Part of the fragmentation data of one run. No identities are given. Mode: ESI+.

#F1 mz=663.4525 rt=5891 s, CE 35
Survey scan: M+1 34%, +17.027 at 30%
BIG PEAKS, > 30 %: [608.4603, 607.3072, 552.4176, 551.3038]
MID-SIZE PEAKS, 5–30 %: [495.3149, 496.3417, 646.6276]

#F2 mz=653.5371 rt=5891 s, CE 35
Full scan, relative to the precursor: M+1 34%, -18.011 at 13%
BIG PEAKS, > 30 %: [635.5158]
MID-SIZE PEAKS, 5–30 %: [403.3940, 323.2906, 383.4120, 443.5216, 599.8025]
SMALL PEAKS, ≤ 5 %: [389.3948, 467.5270, 265.2716, 385.3457]

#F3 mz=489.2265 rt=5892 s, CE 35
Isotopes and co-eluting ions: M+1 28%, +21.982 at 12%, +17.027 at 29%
BIG PEAKS, > 30 %: [383.2023, 293.1366, 471.3289, 229.1295, 369.2493]
MID-SIZE PEAKS, 5–30 %: [247.2019, 470.4273, 265.1815, 209.1238, 233.0380, 207.0418, 184.9450, 263.1221, 157.0454, 400.9114, 173.0482, 430.2829, 214.9804, 472.1952, 197.1718, 397.4041, 431.2061]
SMALL PEAKS, ≤ 5 %: [202.9900, 454.2021, 231.1697]

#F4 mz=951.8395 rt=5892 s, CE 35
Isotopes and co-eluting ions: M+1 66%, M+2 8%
BIG PEAKS, > 30 %: [936.0480]
MID-SIZE PEAKS, 5–30 %: [697.6661, 935.3847, 701.5930, 430.7320, 431.4377]
SMALL PEAKS, ≤ 5 %: [933.7918, 515.2769]

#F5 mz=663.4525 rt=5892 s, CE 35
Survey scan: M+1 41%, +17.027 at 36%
BIG PEAKS, > 30 %: [607.3604, 608.4058, 551.3047, 552.3100]
SMALL PEAKS, ≤ 5 %: [496.4693]

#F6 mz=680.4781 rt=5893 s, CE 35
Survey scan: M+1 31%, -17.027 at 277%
BIG PEAKS, > 30 %: [662.6321, 661.7155]
MID-SIZE PEAKS, 5–30 %: [624.5759, 644.5941, 635.6398, 621.0949, 634.1115, 606.4715, 429.3171, 622.0678, 354.3397, 623.3574, 478.3818, 565.6550, 427.0448, 552.5483, 608.9768, 577.1995, 328.8737, 619.8162, 507.1321, 404.7781, 663.5407, 406.4313, 561.1724, 586.1358, 527.7487, 379.4147]

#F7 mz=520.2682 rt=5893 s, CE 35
BIG PEAKS, > 30 %: [489.1302]
MID-SIZE PEAKS, 5–30 %: [369.0734, 383.1979]
SMALL PEAKS, ≤ 5 %: [502.5227, 501.4912]

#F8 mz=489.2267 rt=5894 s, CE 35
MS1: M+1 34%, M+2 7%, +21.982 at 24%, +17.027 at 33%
BIG PEAKS, > 30 %: [383.2494, 293.0970, 369.1602, 229.1057]
MID-SIZE PEAKS, 5–30 %: [265.1374, 247.0976, 209.1873, 207.0605, 471.4598, 470.7428, 233.0844, 203.1672, 263.1220, 185.1861, 231.1700, 143.0606, 430.5091, 453.2086]
SMALL PEAKS, ≤ 5 %: [401.2007, 429.4789, 196.9281, 432.2017, 166.9243]

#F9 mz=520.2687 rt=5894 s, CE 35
BIG PEAKS, > 30 %: [489.1498]
MID-SIZE PEAKS, 5–30 %: [369.1624, 383.2185, 293.1594]

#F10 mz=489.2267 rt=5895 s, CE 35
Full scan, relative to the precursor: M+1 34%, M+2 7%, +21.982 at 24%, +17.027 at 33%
BIG PEAKS, > 30 %: [383.1643, 293.1243, 369.1411, 229.0643, 384.2187, 472.4099]
MID-SIZE PEAKS, 5–30 %: [247.0102, 471.3747, 294.1228, 209.1675, 370.2228, 207.1616, 265.1405, 157.0126, 231.1441, 197.0552, 230.1215, 185.0152, 203.0635, 208.1667, 233.2402, 262.9590, 248.1723, 210.1031, 266.1615, 172.9673, 191.1456, 215.0965]

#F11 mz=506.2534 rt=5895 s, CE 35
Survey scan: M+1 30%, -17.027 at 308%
BIG PEAKS, > 30 %: [489.2060, 488.4446, 487.4536]
MID-SIZE PEAKS, 5–30 %: [447.4290, 417.4190, 475.2753, 442.2797, 432.3375, 477.6792, 419.2352, 445.5052, 283.0545, 460.3555, 429.5200]
SMALL PEAKS, ≤ 5 %: [193.1114, 457.0756, 470.3848, 302.3098]

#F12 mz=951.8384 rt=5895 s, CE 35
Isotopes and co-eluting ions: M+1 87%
BIG PEAKS, > 30 %: [936.0044, 697.7878]
MID-SIZE PEAKS, 5–30 %: [935.3687, 431.4021, 683.5079, 701.3707]
SMALL PEAKS, ≤ 5 %: [451.0537]

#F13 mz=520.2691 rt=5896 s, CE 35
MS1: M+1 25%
BIG PEAKS, > 30 %: [489.1760]
MID-SIZE PEAKS, 5–30 %: [369.1283, 293.2236, 383.1740]

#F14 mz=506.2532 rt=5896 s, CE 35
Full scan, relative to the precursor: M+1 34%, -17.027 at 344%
BIG PEAKS, > 30 %: [488.9066]
MID-SIZE PEAKS, 5–30 %: [447.4372, 460.2840, 445.3364]
SMALL PEAKS, ≤ 5 %: [475.1510, 418.4090]

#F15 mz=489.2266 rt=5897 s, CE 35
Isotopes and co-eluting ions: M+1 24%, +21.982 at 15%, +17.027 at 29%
BIG PEAKS, > 30 %: [383.2183, 293.0868, 369.1377, 229.0220, 384.2785, 247.0591]
MID-SIZE PEAKS, 5–30 %: [265.2086, 207.1025, 209.1467, 370.1457, 294.1556, 230.0891, 471.3684, 185.1623, 472.3953, 263.1409, 233.2105, 157.0712, 197.0590, 203.1201, 231.1570, 191.0525, 143.0140, 248.1083, 208.1866, 192.1647]
SMALL PEAKS, ≤ 5 %: [225.1379, 264.2270]

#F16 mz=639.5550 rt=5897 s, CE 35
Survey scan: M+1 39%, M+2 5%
BIG PEAKS, > 30 %: [389.3270, 621.6043, 406.8970, 387.1903]
MID-SIZE PEAKS, 5–30 %: [622.6462, 611.5969, 390.3142, 369.2026, 371.3406, 407.9174, 388.1187, 282.3166, 594.7686, 219.0296, 372.3536, 204.9863, 612.5456, 430.2009, 623.5557, 406.1234, 370.3021, 404.4370]
SMALL PEAKS, ≤ 5 %: [405.0856, 373.2108]

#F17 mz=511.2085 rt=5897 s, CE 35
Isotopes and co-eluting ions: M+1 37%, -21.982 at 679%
BIG PEAKS, > 30 %: [391.2150]
MID-SIZE PEAKS, 5–30 %: [493.4362, 465.4401, 479.1752, 451.1282]
SMALL PEAKS, ≤ 5 %: [392.2410]

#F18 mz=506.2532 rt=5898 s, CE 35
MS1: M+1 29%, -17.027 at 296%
BIG PEAKS, > 30 %: [489.2308, 487.5815, 488.4845]
MID-SIZE PEAKS, 5–30 %: [447.4240, 445.3924, 417.1685, 470.3777, 469.3695]
SMALL PEAKS, ≤ 5 %: [293.2414, 363.2787, 461.4592]

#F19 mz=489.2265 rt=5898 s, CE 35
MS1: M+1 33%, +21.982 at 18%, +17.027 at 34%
BIG PEAKS, > 30 %: [383.1929, 293.0558, 369.1295, 229.0835, 384.2893, 247.0703]
MID-SIZE PEAKS, 5–30 %: [265.2269, 209.1211, 294.0790, 370.2322, 207.0634, 185.1447, 232.8653, 471.2842, 203.0899, 157.0140, 230.0385, 472.2150, 197.1860, 215.1077, 191.1015, 231.1152, 173.0885, 248.0366, 263.0990, 210.1706, 208.1422]
SMALL PEAKS, ≤ 5 %: [143.1506]

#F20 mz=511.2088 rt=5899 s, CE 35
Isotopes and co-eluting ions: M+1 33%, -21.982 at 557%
BIG PEAKS, > 30 %: [391.2314]
MID-SIZE PEAKS, 5–30 %: [493.3826, 492.4222, 465.2374, 453.3326]
SMALL PEAKS, ≤ 5 %: [474.6732]

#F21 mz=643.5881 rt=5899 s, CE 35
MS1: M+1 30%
BIG PEAKS, > 30 %: [625.4013, 624.5055, 626.4656]
MID-SIZE PEAKS, 5–30 %: [596.9025, 283.3087, 372.2476, 569.1422, 392.3895, 606.9014, 597.7906, 390.6885, 602.0181, 607.5912, 336.7278, 554.6911, 362.3452, 477.1794, 409.7310, 576.2671, 585.4550, 429.0513, 441.4708, 599.6346, 509.4788, 408.2147, 486.4680, 373.4130, 586.4330]

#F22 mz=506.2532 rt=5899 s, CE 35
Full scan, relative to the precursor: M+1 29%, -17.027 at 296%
BIG PEAKS, > 30 %: [489.3830, 488.4025, 490.2540]
MID-SIZE PEAKS, 5–30 %: [419.1790, 449.2035, 447.4719, 463.4447, 475.1407, 471.2696, 497.9728, 381.2513, 476.3975, 299.1331, 462.2779, 335.2634, 445.4904, 477.4445, 403.3189, 406.8362, 417.0606, 387.2833, 433.4179, 461.4665, 466.4206, 431.3131, 405.3597, 379.2937, 470.3814]

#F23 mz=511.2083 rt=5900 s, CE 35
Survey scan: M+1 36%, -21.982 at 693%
BIG PEAKS, > 30 %: [391.2307]
MID-SIZE PEAKS, 5–30 %: [493.3116, 492.4964, 465.2049]

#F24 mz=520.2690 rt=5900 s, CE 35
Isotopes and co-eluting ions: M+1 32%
BIG PEAKS, > 30 %: [490.1595, 489.1231]
MID-SIZE PEAKS, 5–30 %: [370.2412, 369.2034]
SMALL PEAKS, ≤ 5 %: [293.1684, 503.4575]

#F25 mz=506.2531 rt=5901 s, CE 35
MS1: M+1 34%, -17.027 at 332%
BIG PEAKS, > 30 %: [489.4149]
MID-SIZE PEAKS, 5–30 %: [488.3402, 449.4925, 461.3405, 418.9918, 471.4804, 490.3775, 447.3559, 255.0413, 470.1528, 475.5460, 417.3580]
SMALL PEAKS, ≤ 5 %: [305.3400, 466.2702, 251.1298, 433.3907, 479.5117, 377.2918, 474.8584, 348.9553, 202.1540]

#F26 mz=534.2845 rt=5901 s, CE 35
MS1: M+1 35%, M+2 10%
BIG PEAKS, > 30 %: [489.1902]
MID-SIZE PEAKS, 5–30 %: [369.1926, 383.3022, 515.4223, 293.1058]
SMALL PEAKS, ≤ 5 %: [516.3903]

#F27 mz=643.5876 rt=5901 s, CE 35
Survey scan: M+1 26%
BIG PEAKS, > 30 %: [625.4350, 624.7454, 596.6675, 626.5248, 597.6598, 283.2683, 543.9260, 579.6486, 389.1955]
MID-SIZE PEAKS, 5–30 %: [392.2536, 607.4550, 611.7896, 567.3441, 355.1697, 313.3331, 559.4471, 307.2077, 585.4866, 391.2695, 408.9941, 598.4905, 374.3077, 608.3881, 615.5303, 517.4803, 511.4694, 277.7658, 390.1903]

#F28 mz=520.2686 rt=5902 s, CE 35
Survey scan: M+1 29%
BIG PEAKS, > 30 %: [490.2492, 489.2054]
MID-SIZE PEAKS, 5–30 %: [369.1378, 370.1967, 383.1225, 503.5056, 384.1910, 293.1473]
SMALL PEAKS, ≤ 5 %: [502.5095]

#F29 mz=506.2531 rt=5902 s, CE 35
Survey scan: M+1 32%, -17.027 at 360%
BIG PEAKS, > 30 %: [489.4590, 488.3241]
MID-SIZE PEAKS, 5–30 %: [449.3036, 461.2643, 490.3690, 451.5280, 335.1518, 471.4989, 381.4437, 292.9964, 447.3840, 448.4884, 255.0439, 351.2730, 403.2509, 432.3325, 433.2497, 463.4832, 460.3220, 445.3341, 497.4121, 282.2535, 197.0350, 421.2317, 249.9176, 405.3716, 478.5211]
SMALL PEAKS, ≤ 5 %: [277.2119]

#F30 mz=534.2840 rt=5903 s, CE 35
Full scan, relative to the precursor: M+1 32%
BIG PEAKS, > 30 %: [489.2337]
MID-SIZE PEAKS, 5–30 %: [369.2239, 383.1567, 515.4736, 293.1396]
SMALL PEAKS, ≤ 5 %: [516.4916]

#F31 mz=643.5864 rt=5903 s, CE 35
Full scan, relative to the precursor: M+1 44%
BIG PEAKS, > 30 %: [625.4881, 596.9460, 624.6153, 392.3896]
MID-SIZE PEAKS, 5–30 %: [391.4481, 607.0215, 611.3897, 569.3816, 598.1689, 511.2857, 243.0353, 371.3790, 485.4410, 601.2628, 355.2390, 441.3241, 473.4888, 585.6988, 409.4031, 566.1601, 443.3960, 282.1526, 571.3135, 451.4545, 580.2567, 316.7714, 612.2306, 390.3743]

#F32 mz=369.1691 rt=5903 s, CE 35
BIG PEAKS, > 30 %: [105.0050, 249.1689, 327.1987, 351.2714]
MID-SIZE PEAKS, 5–30 %: [118.9306, 185.1311, 350.3171, 263.1704, 157.0917, 173.0684, 203.1734, 143.1172, 233.0524, 121.0050, 261.1053, 281.1366, 311.2521, 243.1529, 256.2475, 247.2346, 181.1129, 129.0675, 230.9309, 171.1195, 110.9504]
SMALL PEAKS, ≤ 5 %: [215.1890, 144.9753, 333.3878]

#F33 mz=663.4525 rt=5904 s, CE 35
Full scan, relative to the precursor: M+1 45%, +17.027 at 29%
BIG PEAKS, > 30 %: [607.3651, 551.3873]
MID-SIZE PEAKS, 5–30 %: [495.4575]

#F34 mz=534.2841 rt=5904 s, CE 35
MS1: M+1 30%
BIG PEAKS, > 30 %: [489.1610]
MID-SIZE PEAKS, 5–30 %: [369.1566, 383.1653, 515.4115, 293.0763]

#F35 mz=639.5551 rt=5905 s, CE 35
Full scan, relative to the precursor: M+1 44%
BIG PEAKS, > 30 %: [389.4105, 406.8631, 621.6389, 387.3098, 621.0218]
MID-SIZE PEAKS, 5–30 %: [371.3029, 611.5884, 369.2866, 388.8015, 406.2170, 429.9028, 373.2404, 579.1966, 219.1862]
SMALL PEAKS, ≤ 5 %: [622.3925, 603.6949, 467.3318, 623.3359, 249.2937]

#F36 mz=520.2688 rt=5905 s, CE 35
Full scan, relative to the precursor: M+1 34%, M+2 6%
BIG PEAKS, > 30 %: [489.2457, 490.1715]
MID-SIZE PEAKS, 5–30 %: [369.0581, 293.0998]
SMALL PEAKS, ≤ 5 %: [383.2591, 370.1315]

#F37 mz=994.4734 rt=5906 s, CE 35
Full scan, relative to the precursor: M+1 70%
BIG PEAKS, > 30 %: [975.7885, 977.7380, 713.5445, 693.6227, 962.3499, 695.3775, 697.4072, 976.9545, 432.9536, 565.1419, 573.5143, 659.5066, 459.2477, 331.4128, 953.0671, 771.5352, 489.3260, 741.5093]
MID-SIZE PEAKS, 5–30 %: [948.1016, 527.5251, 879.9431, 767.6180, 765.6209, 620.0485, 740.5944, 958.1863, 483.3560, 720.7269]

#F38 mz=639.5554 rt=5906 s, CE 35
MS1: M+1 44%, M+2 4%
BIG PEAKS, > 30 %: [389.3453, 621.5823, 407.1351, 620.8495]
MID-SIZE PEAKS, 5–30 %: [387.4233, 611.7333, 371.3904, 406.4961, 369.3430, 386.8081, 622.5807, 430.1714, 611.1035]
SMALL PEAKS, ≤ 5 %: [388.3399, 219.0222, 255.0577]

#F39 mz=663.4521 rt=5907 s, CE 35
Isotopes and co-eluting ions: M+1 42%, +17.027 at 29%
BIG PEAKS, > 30 %: [607.3719, 551.4003]
MID-SIZE PEAKS, 5–30 %: [495.2728]

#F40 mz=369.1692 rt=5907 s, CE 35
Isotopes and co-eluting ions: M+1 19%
BIG PEAKS, > 30 %: [105.0543, 249.1145, 351.2847, 185.0882, 327.1047, 118.9501]
MID-SIZE PEAKS, 5–30 %: [350.2029, 263.1421, 202.9716, 142.8908, 157.0807, 173.0791, 120.9528, 243.1590, 232.9834, 112.9147, 311.2083, 215.1005, 333.2200, 280.9697, 187.0669, 192.7955, 135.1215, 261.0834]
SMALL PEAKS, ≤ 5 %: [247.0934, 223.0184, 145.0015, 110.9740]

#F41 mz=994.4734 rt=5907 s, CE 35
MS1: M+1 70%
BIG PEAKS, > 30 %: [864.9785, 976.6793, 668.7341, 959.9744, 757.0521, 491.1501, 866.0266, 433.8043, 742.4827, 690.4515, 669.5444, 588.5063, 626.1445, 786.8384, 817.0319, 962.8796, 793.3750, 417.2622, 948.8444, 406.9417, 906.2743, 952.1299, 922.7668, 946.8717]
MID-SIZE PEAKS, 5–30 %: [573.5374, 975.5739, 699.1981, 940.9617]

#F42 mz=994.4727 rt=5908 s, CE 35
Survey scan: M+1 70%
BIG PEAKS, > 30 %: [975.6547, 681.7093, 839.2292, 941.5405, 976.3285, 487.3206, 955.5605, 807.4187, 462.3972, 663.4210, 748.7479, 695.6210, 741.5671, 684.8001]
MID-SIZE PEAKS, 5–30 %: [812.5630, 588.8490, 604.2219, 836.7286, 891.6935, 825.1543, 912.6233, 478.5039, 327.7421, 327.0201, 496.6648, 861.7942, 835.5670, 904.2024]

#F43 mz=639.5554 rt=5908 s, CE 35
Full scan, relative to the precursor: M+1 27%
BIG PEAKS, > 30 %: [389.3272, 621.5229, 406.8391, 387.1382]
MID-SIZE PEAKS, 5–30 %: [371.2567, 611.4897, 620.4045, 369.4089, 205.0238, 553.4362]
SMALL PEAKS, ≤ 5 %: [622.4914, 405.6578]

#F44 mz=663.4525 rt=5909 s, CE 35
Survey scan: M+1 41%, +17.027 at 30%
BIG PEAKS, > 30 %: [607.3168, 551.4365]
MID-SIZE PEAKS, 5–30 %: [495.4412]

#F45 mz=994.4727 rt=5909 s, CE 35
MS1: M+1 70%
BIG PEAKS, > 30 %: [645.3830, 976.4575, 742.7786, 741.8353, 977.3992, 978.9897, 922.6639, 978.2870, 749.3282]
MID-SIZE PEAKS, 5–30 %: [726.5801, 553.9987, 917.2311, 493.1722, 766.0969, 523.5156, 715.6407, 621.3546, 787.7054, 379.6822, 832.2406, 507.0530, 491.3315, 825.6033, 423.6619, 734.2673, 638.4530, 936.6224, 949.6859]

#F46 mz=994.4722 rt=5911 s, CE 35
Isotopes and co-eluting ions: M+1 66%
BIG PEAKS, > 30 %: [975.6035, 977.0479, 697.7419, 743.6765, 976.2155, 916.1261, 936.1793, 912.3191, 631.3185, 933.1475, 431.6775, 739.4728]
MID-SIZE PEAKS, 5–30 %: [934.6053, 758.4984, 850.0913, 681.5555, 407.1416, 945.1011, 523.6245, 894.5580, 692.2255, 701.8040, 790.0671, 916.9821, 977.8248, 540.3232, 740.1589, 363.4172]

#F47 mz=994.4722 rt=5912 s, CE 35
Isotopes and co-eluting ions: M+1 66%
BIG PEAKS, > 30 %: [977.0981, 597.7671, 977.8359, 949.8080, 742.8673, 761.1169, 743.6116, 476.5593, 822.4855, 963.3285, 978.8333, 947.4189, 537.3845, 647.5180]
MID-SIZE PEAKS, 5–30 %: [953.8730, 455.2927, 894.1484, 602.1985, 776.0062, 934.3779, 503.3122, 879.7860, 713.4074, 632.9697, 972.4559, 966.9421, 419.1030, 625.8357]

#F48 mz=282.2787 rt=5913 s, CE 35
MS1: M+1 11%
BIG PEAKS, > 30 %: [265.2058, 247.2329]
MID-SIZE PEAKS, 5–30 %: [149.1426, 163.1154, 135.1347, 177.1469, 198.2402, 212.2554]
SMALL PEAKS, ≤ 5 %: [184.2008, 94.9620, 151.1459, 191.1521, 137.1177, 170.1283, 226.2107]

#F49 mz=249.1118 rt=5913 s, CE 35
BIG PEAKS, > 30 %: [128.9301, 105.0321, 121.0619, 110.9689, 83.0089]
MID-SIZE PEAKS, 5–30 %: [85.0195, 159.0462, 230.9780, 119.0011, 173.0844, 113.0648, 188.9429, 93.0543, 102.9435, 95.0472, 142.9552]
SMALL PEAKS, ≤ 5 %: [208.0739, 145.0501, 135.0040, 213.0194]

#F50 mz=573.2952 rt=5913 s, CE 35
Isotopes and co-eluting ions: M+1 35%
BIG PEAKS, > 30 %: [489.2321, 555.4439, 554.5895]
MID-SIZE PEAKS, 5–30 %: [527.3286, 515.5140, 445.2471, 536.9947, 545.4937, 369.2623, 283.2275, 485.4940, 385.2994, 399.2422, 424.6629, 529.4653, 543.6155, 383.4002, 345.2403, 367.3779, 379.3591, 295.2116]
SMALL PEAKS, ≤ 5 %: [384.4468, 519.6873, 425.5214, 542.4894, 280.3450, 453.3077, 293.2775]

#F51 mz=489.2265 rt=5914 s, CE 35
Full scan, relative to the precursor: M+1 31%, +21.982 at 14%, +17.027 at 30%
BIG PEAKS, > 30 %: [383.2709, 293.1725, 369.2472, 229.1060]
MID-SIZE PEAKS, 5–30 %: [209.1388, 247.0573, 207.2397, 265.1866, 263.1799, 185.1235, 471.3454, 233.1322, 197.1798, 203.0636]
SMALL PEAKS, ≤ 5 %: [157.1210, 231.0963]

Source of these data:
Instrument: LTQ-FT (Thermo Fisher Scientific)
Sample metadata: a blank or control run
Title: LC-MS analysis of parsley
